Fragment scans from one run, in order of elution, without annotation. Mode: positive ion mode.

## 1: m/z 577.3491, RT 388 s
577.3488; 100 / 575.3818; 4 / 560.4943; 7 / 532.6645; 4 / 483.8551; 8 / 365.2086; 3
325.1346; 10 / 300.2892; 4 / 281.1626; 5 / 270.2810; 5 / 264.2699; 4 / 262.2551; 5
257.0792; 5 / 236.2421; 5 / 232.1312; 6 / 197.0863; 5 / 196.1007; 5 / 184.0767; 6
104.1004; 8

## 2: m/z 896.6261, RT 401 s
595.3586; 6 / 575.5237; 4 / 574.5341; 5 / 573.5285; 24 / 572.5239; 57 / 572.4073; 7
556.5203; 11 / 555.5124; 37 / 554.6008; 6 / 554.5125; 100 / 549.2900; 5 / 537.5095; 9
536.5060; 15 / 524.2862; 6 / 519.4954; 8 / 518.4885; 16 / 507.4749; 6 / 345.2657; 7
344.2545; 5 / 318.3057; 14 / 314.2596; 5 / 300.2914; 21 / 283.2777; 18 / 282.2794; 61
273.2572; 6 / 273.2289; 8 / 272.2635; 11 / 270.2619; 5 / 265.2536; 16 / 264.2690; 17
247.2390; 12 / 201.1326; 7 / 184.0767; 7 / 175.1408; 6 / 175.1133; 6 / 160.9297; 6

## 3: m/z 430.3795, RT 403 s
430.3802; 13 / 205.1235; 12 / 191.1066; 8 / 177.0907; 8 / 166.0953; 18 / 165.0914; 100
164.0830; 19 / 163.1122; 8 / 149.0967; 5 / 137.0951; 6 / 136.0862; 6 / 121.0669; 6
109.1010; 4

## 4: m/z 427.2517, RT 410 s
427.2483; 32 / 299.0828; 11 / 297.0637; 10 / 281.0711; 9 / 266.0721; 9 / 265.0739; 24
249.0004; 12 / 248.0146; 18 / 247.0111; 45 / 234.9935; 13 / 232.9976; 62 / 231.0169; 14
229.0010; 26 / 218.0030; 10 / 217.0020; 19 / 214.9879; 21 / 213.0068; 42 / 205.1212; 24
198.9928; 17 / 198.0124; 11 / 197.0110; 43 / 196.9758; 12 / 194.9967; 36 / 191.1075; 14
180.9823; 22 / 180.0049; 10 / 179.0015; 31 / 177.1286; 10 / 177.0903; 18 / 166.0959; 11
165.0913; 100 / 164.9852; 23 / 164.0870; 9 / 163.1133; 15 / 149.0936; 11 / 137.0961; 15

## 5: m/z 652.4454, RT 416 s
509.4641; 3 / 467.8353; 3 / 437.3009; 11 / 436.3019; 38 / 435.3745; 4 / 435.2992; 100
265.2657; 4 / 264.2665; 9 / 219.1569; 9 / 218.1552; 90 / 178.1203; 4

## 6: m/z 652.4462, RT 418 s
649.4436; 4 / 636.4044; 4 / 437.3071; 7 / 436.3010; 24 / 436.2082; 3 / 435.3003; 72
357.2759; 3 / 264.2704; 5 / 219.1569; 25 / 218.1539; 100 / 218.0515; 3 / 211.2023; 3
184.2065; 4 / 175.1344; 3

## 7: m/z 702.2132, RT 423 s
445.1181; 8 / 430.0874; 11 / 429.0905; 29 / 374.0846; 11 / 373.0811; 19 / 372.0996; 15
371.1004; 30 / 361.0276; 16 / 360.0303; 12 / 359.0293; 65 / 357.0675; 28 / 356.0711; 29
355.0696; 100 / 343.0070; 7 / 342.0266; 6 / 341.0188; 21 / 305.0220; 6 / 303.0174; 18
301.0617; 14 / 300.0612; 22 / 299.0623; 80 / 297.0827; 6 / 287.0095; 9 / 286.0111; 8
285.0102; 40 / 282.0531; 9 / 281.0532; 14 / 268.9816; 9 / 266.9997; 12 / 226.0465; 8
225.0439; 33 / 224.0656; 10 / 223.0626; 68 / 184.0736; 26 / 167.0560; 22 / 149.0443; 6

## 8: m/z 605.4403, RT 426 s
605.4357; 100 / 603.5649; 6 / 603.4221; 4 / 589.4351; 10 / 588.4290; 29 / 587.4258; 74
587.3641; 8 / 587.2849; 4 / 569.4216; 8 / 562.4727; 5 / 562.4323; 11 / 561.4388; 13
561.3695; 4 / 543.4265; 12 / 515.3833; 6 / 489.2229; 5 / 428.2333; 9 / 427.2445; 8
421.3412; 7 / 421.2985; 5 / 391.2736; 6 / 367.2119; 4 / 323.0686; 6 / 309.1659; 14
268.3040; 4 / 252.2776; 7 / 252.1366; 5 / 251.1239; 12 / 236.2362; 6 / 198.9977; 6
183.0705; 7 / 173.1348; 7

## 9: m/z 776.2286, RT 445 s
519.1390; 7 / 503.1102; 8 / 446.1213; 11 / 445.1117; 16 / 430.0861; 9 / 429.0884; 27
415.0368; 11 / 374.0858; 10 / 373.0790; 14 / 372.1010; 14 / 371.0987; 35 / 361.0315; 11
360.0285; 9 / 359.0290; 34 / 357.0688; 23 / 356.0721; 35 / 355.0701; 100 / 343.0100; 7
342.0178; 8 / 341.9699; 9 / 341.0198; 11 / 301.0568; 13 / 300.0642; 11 / 299.0608; 47
297.0815; 18 / 286.0100; 10 / 285.0099; 22 / 282.0562; 8 / 281.0487; 16 / 225.0443; 28
224.0635; 9 / 223.0639; 32 / 184.0752; 15 / 177.1749; 7 / 167.0535; 18 / 147.0650; 8

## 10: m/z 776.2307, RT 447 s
446.1206; 6 / 431.0871; 6 / 430.0911; 8 / 429.0888; 24 / 415.0389; 9 / 373.0829; 22
371.0984; 23 / 360.0278; 24 / 359.0264; 50 / 358.0680; 8 / 357.0667; 15 / 356.0707; 37
355.0694; 100 / 341.0193; 13 / 304.0223; 8 / 303.0251; 12 / 301.0614; 9 / 300.0611; 15
299.0630; 69 / 299.0092; 7 / 297.0839; 11 / 287.0059; 6 / 286.0104; 10 / 285.0103; 32
282.0502; 7 / 281.0507; 11 / 267.0002; 10 / 239.0946; 8 / 227.0449; 6 / 225.0449; 26
224.0638; 10 / 223.0647; 62 / 184.0749; 6 / 168.0541; 7 / 167.0554; 16 / 149.0451; 8

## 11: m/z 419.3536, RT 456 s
419.3539; 11 / 314.1320; 3 / 155.0651; 4 / 154.0588; 11 / 153.0831; 3 / 153.0551; 100
141.0571; 10 / 125.0594; 4 / 117.0185; 3 / 111.0466; 4 / 99.0454; 4 / 90.9762; 3

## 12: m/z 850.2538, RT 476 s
825.2407; 8 / 446.1271; 7 / 445.1197; 9 / 431.0872; 10 / 430.0862; 14 / 429.0880; 17
417.0345; 7 / 415.0311; 9 / 374.0821; 9 / 373.0816; 14 / 372.1023; 9 / 371.1015; 29
360.0326; 15 / 359.0286; 35 / 358.0653; 9 / 357.0699; 25 / 356.0710; 40 / 355.0695; 100
344.9851; 8 / 341.0156; 7 / 303.0210; 24 / 301.0609; 10 / 299.0607; 53 / 286.0097; 12
285.0118; 22 / 281.0522; 17 / 268.9772; 10 / 267.0039; 8 / 239.0975; 7 / 225.0447; 14
224.0652; 7 / 223.0628; 31 / 219.1653; 6 / 175.1345; 7 / 167.0509; 14 / 149.0482; 12

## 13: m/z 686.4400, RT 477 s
686.4402; 100 / 684.6293; 9 / 666.6390; 7 / 665.6276; 7 / 648.6255; 7 / 647.6685; 8
643.4278; 7 / 614.4056; 8 / 610.3549; 9 / 600.7259; 8 / 554.3388; 9 / 528.3161; 8
524.4825; 8 / 523.4772; 25 / 512.3454; 8 / 497.2146; 8 / 461.2854; 8 / 452.2720; 8
401.2010; 8 / 379.2588; 10 / 352.2092; 10 / 317.2490; 9 / 283.2836; 7 / 282.2826; 16
267.2582; 9 / 252.2650; 13 / 235.0288; 11 / 175.1293; 10 / 165.0126; 11 / 164.0046; 16
138.9782; 9 / 137.1345; 9 / 123.1195; 10 / 120.9636; 12 / 97.0675; 13

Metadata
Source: Mus musculus
Mass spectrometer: impact
Study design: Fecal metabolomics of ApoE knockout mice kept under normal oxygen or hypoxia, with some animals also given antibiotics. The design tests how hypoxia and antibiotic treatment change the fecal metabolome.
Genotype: ApoE knockout
Material: feces
Project: ApoE-Knockout Mice Hypoxia Antibiotics
